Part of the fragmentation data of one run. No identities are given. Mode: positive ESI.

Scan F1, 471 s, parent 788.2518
125.000  4
184.073  100
185.076  15
769.655  2
770.655  6
786.142  5

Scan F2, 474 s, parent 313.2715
57.038  2
57.075  3
67.056  1
71.089  2
81.071  1
83.087  1
85.104  1
91.056  16
93.034  1
95.088  1
111.119  1
121.027  1
149.023  22
205.085  4
239.070  1
239.234  1
239.248  1
254.149  1
257.244  3
257.258  1
296.202  1
313.273  100

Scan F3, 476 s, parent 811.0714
184.073  7
250.252  2
262.252  32
280.263  3
600.608  2
612.602  14
614.622  3
630.613  46
631.617  5
648.627  5
792.662  100
793.667  17

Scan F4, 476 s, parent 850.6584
184.073  12
185.077  1
198.088  1
687.647  1
688.664  1
708.603  1
709.607  9
791.645  1
792.594  17
850.659  100

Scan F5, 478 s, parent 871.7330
184.073  18
813.680  100
871.731  15

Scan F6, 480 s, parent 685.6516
59.063  1
264.268  2
282.280  5
283.280  4
300.293  3
341.010  2
342.008  2
426.391  1
427.385  1
430.087  2
619.643  1
631.629  2
649.608  2
649.637  11
667.588  1
667.636  60
685.654  100

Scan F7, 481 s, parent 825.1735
184.074  54
185.077  4
198.090  4
397.368  8
398.375  8
630.620  3
641.599  3
652.596  17
653.600  11
683.594  31
684.595  100
765.592  7
765.615  2
776.587  23
777.588  26
778.586  3
813.681  79
814.684  74
815.696  8
816.643  4
822.023  3
825.165  39

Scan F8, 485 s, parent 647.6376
250.252  3
262.253  28
263.256  23
264.268  5
265.272  4
280.263  5
281.266  4
599.592  4
611.592  15
629.602  100

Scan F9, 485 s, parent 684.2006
73.049  1
147.064  1
207.031  2
221.085  5
267.000  3
281.049  3
295.096  1
324.980  1
341.017  19
355.069  12
400.986  3
429.089  23
445.113  1
474.998  1
563.068  1
651.142  1
667.148  1
684.195  100

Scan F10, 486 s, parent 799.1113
149.131  2
183.061  4
184.074  24
250.252  5
252.266  2
264.269  30
265.272  3
282.276  4
354.367  2
600.605  12
601.616  6
602.630  2
618.613  44
619.618  20
636.633  6
637.616  3
780.666  100
781.670  57
782.618  2
790.040  2

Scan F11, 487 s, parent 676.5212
135.119  8
151.073  16
181.077  12
184.074  50
197.080  100
237.112  21
245.227  3
262.249  26
263.124  3
327.282  13
341.209  13
341.303  13
658.649  35
659.484  21
659.501  14
659.515  28
659.569  28
676.518  77

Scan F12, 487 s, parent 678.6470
59.063  9
184.073  6
262.239  1
320.200  1
339.283  2
381.300  3
407.318  2
440.414  2
643.356  3
660.651  5
661.442  5
661.522  2
678.643  100

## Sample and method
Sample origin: Mus musculus
Sample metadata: enos background: +/+; material: kidney; health: control; genotype: db/m
Project: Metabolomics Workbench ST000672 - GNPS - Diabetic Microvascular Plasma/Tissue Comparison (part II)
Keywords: Metabolomics Workbench, ST000672, MS analysis
